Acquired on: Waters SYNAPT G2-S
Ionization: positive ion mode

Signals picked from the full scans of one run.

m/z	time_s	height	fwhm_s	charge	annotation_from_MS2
387.162	195	9.2e3	28	-
330.227	195	7.6e3	16	1
206.081	195	3.9e3	25	-
188.071	195	3.5e3	20	-
427.157	195	3.2e3	25	1
130.065	195	2.2e3	16	-
293.136	195	2.1e3	28	-
284.185	199	4.1e4	15	-
273.167	199	3.5e3	15	-
209.115	199	2.4e3	28	-
165.092	203	1.8e4	16	-
385.147	203	1.5e4	16	1
239.139	203	1.2e4	28	-
396.169	203	1.1e4	28	-
301.141	203	6.4e3	32	-
261.149	203	2.2e3	25	-
137.096	203	2.1e3	20	-
346.223	207	3.0e4	16	-
135.044	207	1.1e4	16	-
221.079	207	8.7e3	20	-
181.086	207	8.3e3	23	-
381.117	207	4.6e3	21	-
135.081	207	4.3e3	16	-
429.186	207	3.8e3	23	-
462.233	212	1.3e4	25	1
415.099	212	8.7e3	16	-
407.094	212	7.1e3	16	-
171.081	212	5.7e3	16	-
225.110	212	4.8e3	16	-
209.080	212	4.5e3	16	-
375.106	212	4.5e3	28	-
447.196	212	2.3e3	25	-
170.060	215	1.6e5	12	-
337.089	215	9.6e3	28	-
115.054	215	7.5e3	16	-
391.099	215	4.1e3	20	-
316.212	215	3.3e3	20	-
130.050	215	3.0e3	16	-
233.013	215	2.2e3	40	-
151.076	220	9.5e3	15	-
199.022	220	8.3e3	15	-
342.227	220	5.4e3	16	-
304.157	220	4.6e3	20	-
359.131	220	4.5e3	12	-
133.102	220	2.0e3	15	-
483.146	223	2.4e4	16	1
267.122	223	1.4e4	16	-
302.196	223	9.9e3	16	1
130.065	223	9.7e3	16	-
207.102	223	5.0e3	16	1
249.111	223	4.4e3	16	-
307.114	223	3.7e3	20	-
231.101	223	2.5e3	16	-
383.131	227	4.8e3	15	-
481.130	227	4.7e3	16	-
165.055	227	2.7e3	12	-
223.096	227	2.5e3	23	-
131.049	232	3.0e4	12	-	C9H7O+
449.141	232	2.4e4	33	-
103.054	232	1.7e4	12	-
241.069	232	1.4e4	25	-
171.081	232	8.3e3	16	-
233.117	232	7.7e3	16	-
425.142	232	4.4e3	16	1
137.060	232	3.6e3	16	-
407.132	232	2.4e3	28	1
185.115	235	7.3e3	13	-
199.180	235	2.9e3	20	-
409.146	240	2.3e3	36	-
265.105	243	3.0e3	32	-
281.100	248	5.3e3	23	-
333.131	248	3.7e3	23	-
257.136	248	2.5e3	15	-
239.139	251	1.1e4	15	-
130.066	260	3.9e4	12	-	C9H8N+
328.212	260	1.9e4	16	-
129.066	260	1.8e4	13	-
257.190	260	1.5e4	12	-
303.195	260	1.3e4	16	-
285.185	260	1.2e4	16	-
315.129	260	8.5e3	25	-
239.180	260	6.5e3	8	-
293.147	263	3.2e5	13	1
271.165	263	1.9e5	13	-
369.152	263	9.9e4	16	1
130.050	263	3.5e4	13	-
147.077	263	2.0e4	13	-
125.096	263	1.3e4	16	1
311.149	263	1.1e4	28	-
253.155	263	6.3e3	33	-
273.171	263	3.3e3	13	-
135.117	263	2.9e3	16	-
385.146	263	2.9e3	43	-
107.086	263	2.5e3	23	-
193.121	263	2.1e3	20	-
429.172	268	2.3e4	21	-
371.167	268	3.8e3	28	-
223.073	268	3.1e3	16	-
149.132	268	2.4e3	21	-
113.964	271	3.1e3	262	-
286.201	276	7.3e3	23	1
369.152	280	1.8e4	16	-
285.185	280	1.3e4	12	-
533.235	280	7.1e3	16	-
299.200	280	2.3e3	20	-
271.206	280	2.2e3	25	-
121.065	288	4.6e3	16	-
330.227	291	4.5e4	12	-
165.091	296	2.7e3	16	-
537.229	296	2.0e3	16	-
267.120	299	2.1e4	16	-
209.117	299	3.0e3	16	-
180.102	299	2.1e3	16	-
450.175	307	3.9e4	15	-	C22H28NO9+
137.988	307	3.8e3	254	-
299.200	311	2.8e3	12	-
533.235	311	2.1e3	23	-
271.205	311	2.1e3	12	-
286.201	316	5.7e5	16	-	C15H28NO4+
227.128	316	1.8e4	16	-
288.207	316	8.0e3	16	-
249.110	316	2.5e3	16	-
195.912	319	3.9e3	172	1
330.227	324	5.3e4	23	-
463.156	327	9.3e4	21	-
151.075	327	3.9e4	13	-
247.133	327	1.6e4	16	-
123.080	327	3.5e3	16	-
245.081	332	5.3e3	28	-
313.179	332	2.3e3	25	-
374.253	335	8.4e3	23	-
328.211	335	7.6e3	16	-
409.145	335	2.4e3	23	1
286.201	343	1.1e5	16	1
130.050	343	8.2e3	20	-
125.096	343	2.5e3	16	-
267.121	347	1.0e4	28	-
207.101	347	3.8e3	25	-
486.230	347	2.7e3	13	-
249.111	347	2.4e3	20	-
130.065	352	2.9e4	28	-
501.230	352	4.4e3	20	-
519.218	355	6.2e4	21	-
303.195	355	3.2e4	17	-
565.259	355	2.6e4	17	-
257.190	355	2.5e4	28	-
285.184	355	2.1e4	20	-
450.175	355	1.1e4	25	-
239.179	355	1.0e4	24	-
489.246	355	6.7e3	32	-
341.120	355	6.3e3	20	-
567.271	355	4.6e3	29	-
314.219	355	3.7e3	20	-
199.021	355	3.3e3	20	-
298.201	355	3.2e3	17	-
372.237	355	3.0e3	17	-
227.143	355	3.0e3	29	-
159.117	355	2.9e3	45	-
199.148	355	2.5e3	15	-
143.085	355	2.4e3	17	-
469.202	355	2.2e3	28	-
330.227	360	9.8e4	12	1
527.187	360	5.6e4	15	-
165.091	360	2.9e4	15	-
151.075	360	9.7e3	15	-
247.133	360	4.8e3	15	-
279.157	360	4.4e3	15	-
265.142	360	2.3e3	15	-
147.044	360	2.2e3	20	-
401.177	364	2.6e3	20	-
221.153	364	2.1e3	66	-
347.221	367	6.7e4	25	-	C21H31O4+
229.086	367	5.6e4	29	-
563.244	367	2.9e4	37	-
329.211	367	2.9e4	25	-
560.306	367	9.8e3	15	-
431.187	367	9.7e3	28	-
455.188	367	8.8e3	15	-
247.094	367	8.6e3	15	-
411.161	367	8.0e3	15	1
332.183	367	7.1e3	24	-
207.102	367	5.5e3	15	-
317.211	367	5.2e3	20	-
131.086	367	4.9e3	15	-
189.090	367	4.3e3	24	-
287.200	367	3.7e3	15	-
299.200	367	3.7e3	15	-
269.189	367	3.3e3	29	-
161.096	367	3.1e3	20	-
105.070	367	2.7e3	29	-
147.080	367	2.7e3	15	-
385.146	367	2.2e3	24	-
300.216	372	4.4e5	13	-
533.234	372	5.7e3	24	-
449.177	372	4.8e3	29	-
139.112	372	3.9e3	13	-
237.148	372	3.5e3	17	-
263.125	372	2.6e3	20	-
219.137	372	2.1e3	17	-
301.216	375	1.3e4	41	-
457.203	375	1.0e4	37	-
595.345	375	5.8e3	20	-
349.237	375	5.8e3	29	-
507.257	375	5.0e3	42	-
297.166	375	5.0e3	17	-
133.101	375	4.0e3	29	-
409.145	375	3.6e3	17	-
223.169	375	3.1e3	20	-
151.112	375	3.1e3	44	-
205.158	375	2.3e3	24	-
310.201	380	2.9e6	17	1
251.128	380	6.0e4	17	-
477.172	380	4.5e4	17	1
165.091	380	3.8e4	13	-
288.159	380	2.1e4	25	-
505.239	380	1.7e4	13	-
149.096	380	1.5e4	17	-
121.101	380	1.4e4	17	-
358.258	380	1.1e4	17	1
271.205	380	9.8e3	17	-
253.195	380	7.8e3	17	-
273.109	380	7.7e3	32	-
245.154	380	6.1e3	20	-
365.120	380	4.7e3	17	-
261.148	380	4.4e3	22	-
137.096	380	4.4e3	29	-
279.157	380	4.0e3	17	-
493.167	380	3.5e3	24	-
167.107	380	3.1e3	12	-
273.221	380	3.1e3	29	-
233.116	380	2.9e3	24	-
231.137	380	2.2e3	20	-
137.060	380	2.1e3	32	-
119.086	380	2.1e3	73	-
312.217	384	1.5e5	25	1
412.284	384	1.1e4	20	-
430.294	384	8.4e3	29	-
201.054	384	8.2e3	20	-
289.217	384	7.4e3	42	-
354.227	384	7.1e3	20	-
253.142	384	5.1e3	41	-
275.127	384	4.8e3	20	-
333.244	384	4.2e3	22	-
287.201	389	2.2e4	16	-	C19H27O2+
549.264	389	7.6e3	25	-
413.176	389	2.8e3	37	-
123.117	389	2.4e3	29	-
429.114	392	1.3e5	12	-
356.242	392	1.3e5	12	-
185.096	392	7.0e4	12	-
529.260	392	4.4e3	25	-
291.119	392	3.6e3	41	-
414.300	392	3.5e3	17	-
453.208	392	3.2e3	37	-
172.976	392	2.3e3	66	-
141.070	392	2.3e3	20	-
153.127	396	4.4e3	25	-
382.258	396	3.2e3	37	-
199.021	396	2.9e3	37	-
135.117	396	2.5e3	46	-
204.087	401	1.1e4	17	-
344.243	401	1.0e4	25	-
367.136	401	9.0e3	12	-
607.307	401	8.2e3	13	-
138.055	401	7.0e3	20	-
314.232	404	7.8e5	13	1
355.263	404	8.3e4	17	1
255.159	404	2.7e4	13	-
373.273	404	1.8e4	17	1
277.142	404	5.2e3	41	-
337.252	404	4.3e3	17	-
459.219	404	4.2e3	17	-
451.193	404	3.9e3	29	-
151.076	404	2.8e3	24	-
191.106	404	2.6e3	41	-
289.179	404	2.6e3	17	-
446.290	404	2.1e3	20	-
165.091	409	1.1e4	17	-
358.281	409	6.6e3	20	-
319.190	409	4.5e3	17	-
301.179	409	3.0e3	25	-
147.117	409	2.3e3	49	-
353.194	409	2.3e3	34	-
358.258	413	7.1e4	13	1
257.226	413	1.7e4	17	-
441.208	413	1.4e4	17	-
369.151	413	1.2e4	12	-
275.126	413	6.3e3	29	-
439.193	413	4.7e3	41	-
283.242	413	4.3e3	17	-
299.198	413	3.6e3	29	-
413.265	413	2.6e3	82	-
323.183	413	2.4e3	20	-
161.133	413	2.2e3	29	-
303.196	413	2.1e3	20	-
261.109	418	1.8e4	15	-
251.128	418	1.1e4	24	-
328.248	421	1.4e5	17	-
255.211	421	5.9e4	17	-
489.244	421	5.3e4	33	-
340.248	421	6.7e3	20	-
215.179	421	3.8e3	17	-
199.148	421	3.3e3	20	-
145.101	421	2.4e3	74	-
511.250	425	2.5e3	32	-
414.299	429	4.0e4	17	1
339.268	429	2.3e3	28	-
430.295	433	2.9e4	24	-
355.263	433	2.9e4	17	-
337.252	433	8.1e3	28	-
513.265	433	7.0e3	12	-
301.155	433	3.4e3	25	-
279.232	433	2.8e3	17	-
158.154	433	2.6e3	12	-
342.263	438	1.0e4	12	1
357.278	438	7.0e3	28	-
271.188	441	7.4e3	12	-
591.312	441	4.0e3	16	-
288.290	446	1.2e5	12	-
416.315	446	2.6e4	20	-	C26H42NO3+
230.248	453	2.4e3	23	-
316.321	466	2.8e3	20	-
350.254	466	2.3e3	28	1
242.284	469	1.0e4	16	-
268.263	474	1.0e4	23	-
239.162	474	2.6e3	12	-
258.279	477	4.9e3	16	-
337.234	481	3.7e3	20	-
307.187	481	2.6e3	15	-
253.141	481	2.5e3	28	-
337.104	485	2.2e3	16	-
359.240	489	3.8e4	12	-
332.331	497	1.5e5	16	1
115.964	502	3.7e3	124	-
124.965	505	3.0e3	104	-
139.988	509	7.7e3	133	1
100.957	509	4.3e3	121	-
318.240	509	3.9e3	15	-
636.348	513	2.4e3	16	-
365.135	517	3.8e4	17	-
335.125	522	2.1e5	13	-
610.355	522	4.1e4	21	-
580.670	522	2.5e4	13	-
623.377	522	2.0e4	25	-
579.352	522	1.5e4	13	-
654.382	522	6.4e3	17	-
600.018	522	3.9e3	20	-
771.458	525	6.3e4	25	-
749.445	525	5.6e4	25	-
522.303	525	5.4e4	17	-
551.323	525	4.1e4	29	1
507.294	525	4.0e4	20	-
727.432	525	3.0e4	17	2
537.312	525	2.7e4	25	-
535.326	525	2.6e4	12	-
565.995	525	2.2e4	13	3
735.420	525	1.8e4	12	-
705.419	525	1.6e4	12	2
725.456	525	1.6e4	12	-
571.318	525	1.3e4	13	-
755.455	525	8.3e3	17	-
713.407	525	7.9e3	29	2
177.112	525	2.1e3	24	-
133.086	525	2.0e3	25	-
617.367	530	9.2e4	16	1
639.379	530	8.7e4	16	1
661.393	530	6.1e4	16	-
625.354	530	4.0e4	20	-
683.406	530	3.0e4	12	2
603.341	530	2.4e4	24	1
680.928	530	1.9e4	16	2
691.393	530	1.5e4	16	1
596.354	530	1.4e4	20	-
702.941	530	9.6e3	16	-
666.903	530	9.0e3	29	2
301.141	530	4.4e3	12	-
529.315	534	6.0e4	17	-
485.289	534	3.6e4	12	-
515.289	534	2.5e4	33	-
548.850	534	2.1e4	25	-
573.341	534	1.9e4	12	-
559.315	534	1.6e4	29	-
581.829	534	5.2e3	20	-
815.511	537	1.6e5	15	-
441.263	537	5.5e4	15	-
727.459	537	3.3e4	12	1
463.275	537	3.1e4	12	-
743.432	537	1.2e4	12	-
722.503	537	1.1e4	12	-
756.454	537	2.8e3	33	-
668.401	537	2.1e3	15	-
595.380	542	1.2e5	17	1
639.406	542	9.0e4	17	1
683.433	542	3.5e4	17	1
507.328	542	3.0e4	17	-
678.478	542	1.4e4	17	-
463.302	542	8.7e3	13	-
283.225	542	3.5e3	12	-
313.214	542	3.2e3	13	-
350.266	545	6.9e3	12	-
